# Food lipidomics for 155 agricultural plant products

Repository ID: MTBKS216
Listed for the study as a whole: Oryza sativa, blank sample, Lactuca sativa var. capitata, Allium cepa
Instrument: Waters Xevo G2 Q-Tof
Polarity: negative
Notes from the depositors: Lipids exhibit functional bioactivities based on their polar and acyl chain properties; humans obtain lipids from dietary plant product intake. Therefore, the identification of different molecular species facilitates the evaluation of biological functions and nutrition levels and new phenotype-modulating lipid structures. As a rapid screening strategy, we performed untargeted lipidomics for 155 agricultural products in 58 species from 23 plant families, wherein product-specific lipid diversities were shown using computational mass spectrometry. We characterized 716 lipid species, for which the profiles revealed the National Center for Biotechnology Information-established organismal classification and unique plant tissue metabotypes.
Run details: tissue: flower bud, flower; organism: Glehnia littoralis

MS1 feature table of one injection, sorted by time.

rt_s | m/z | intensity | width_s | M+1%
853 | 195.8131 | 4.5e2 | 4 | -
853 | 255.8222 | 4.1e2 | 7 | -
853 | 160.8404 | 3.7e2 | 9 | -
853 | 322.7185 | 3.6e2 | 6 | -
854 | 180.9254 | 3.9e2 | 2 | -
854 | 143.8656 | 3.3e2 | 2 | -
854 | 206.9694 | 6.1e2 | 2 | -
854 | 187.8600 | 4.4e2 | 3 | -
855 | 180.8392 | 9.1e2 | 11 | -
855 | 257.8189 | 3.9e2 | 1 | -
855 | 142.8806 | 2.4e2 | 2 | -
855 | 430.6349 | 2.4e2 | 2 | -
855 | 102.9489 | 2.1e2 | 2 | -
856 | 136.0474 | 3.2e2 | 2 | -
856 | 100.9330 | 2.8e2 | 2 | -
856 | 134.8644 | 6.1e2 | 4 | -
856 | 187.8636 | 4.5e2 | 5 | -
856 | 106.0385 | 2.7e2 | 1 | -
856 | 162.8407 | 4.5e2 | 3 | -
856 | 144.8812 | 3.8e2 | 3 | -
856 | 295.0457 | 2.7e2 | 2 | -
856 | 210.9529 | 2.4e2 | 2 | -
857 | 210.9461 | 5.0e2 | 2 | -
857 | 141.8691 | 4.2e2 | 2 | -
857 | 195.8134 | 4.6e2 | 4 | -
857 | 164.8380 | 2.6e2 | 2 | -
857 | 197.8065 | 9.2e2 | 3 | -
857 | 257.8230 | 3.4e2 | 2 | -
858 | 182.9187 | 2.8e2 | 4 | -
858 | 180.9275 | 4.6e2 | 2 | -
858 | 206.9737 | 3.8e2 | 3 | -
858 | 160.8447 | 3.4e2 | 3 | -
858 | 341.0487 | 2.7e2 | 2 | -
858 | 178.9781 | 3.4e2 | 2 | -
858 | 257.8176 | 8.2e2 | 2 | -
859 | 320.7207 | 4.2e2 | 3 | -
859 | 107.0246 | 3.4e2 | 1 | -
860 | 255.8173 | 4.3e2 | 3 | -
860 | 141.8663 | 2.8e2 | 3 | -
860 | 324.7158 | 2.4e2 | 2 | -
860 | 256.9604 | 2.1e2 | 2 | -
860 | 195.8103 | 7.8e2 | 2 | -
860 | 210.9483 | 5.9e2 | 5 | -
860 | 180.9233 | 3.9e2 | 1 | -
860 | 125.8729 | 2.5e2 | 2 | -
860 | 132.8682 | 5.6e2 | 3 | -
860 | 100.9342 | 2.3e2 | 3 | -
861 | 320.7151 | 5.5e2 | 2 | -
862 | 136.8611 | 5.1e2 | 1 | -
862 | 180.9265 | 3.9e2 | 2 | -
862 | 123.0568 | 2.7e2 | 2 | -
862 | 141.8693 | 5.1e2 | 2 | -
862 | 322.7162 | 4.1e2 | 6 | -
863 | 160.8428 | 4.9e2 | 3 | -
863 | 199.8039 | 3.2e2 | 6 | -
863 | 132.8613 | 5.5e2 | 2 | -
863 | 255.8267 | 2.8e2 | 1 | -
864 | 195.8097 | 7.1e2 | 2 | -
864 | 214.8775 | 2.0e2 | 2 | -
865 | 256.9536 | 2.3e2 | 3 | -
865 | 144.8792 | 5.7e2 | 2 | -
865 | 320.7192 | 4.9e2 | 2 | -
865 | 243.9025 | 4.5e2 | 2 | -
865 | 148.0526 | 2.0e2 | 3 | -
866 | 132.8690 | 4.4e2 | 3 | -
866 | 136.0439 | 6.5e2 | 2 | -
866 | 305.9346 | 2.6e2 | 3 | -
866 | 303.9443 | 4.1e2 | 2 | -
866 | 295.0443 | 2.6e2 | 1 | -
867 | 261.8943 | 4.6e2 | 2 | -
867 | 180.9212 | 3.6e2 | 2 | -
867 | 255.8206 | 3.4e2 | 2 | -
868 | 320.7142 | 4.0e2 | 2 | -
868 | 210.9471 | 3.7e2 | 3 | -
868 | 130.0402 | 2.1e2 | 3 | -
868 | 322.7158 | 4.4e2 | 2 | -
868 | 195.9102 | 2.0e2 | 2 | -
869 | 671.4661 | 2.1e2 | 2 | -
869 | 116.0256 | 3.2e2 | 2 | -
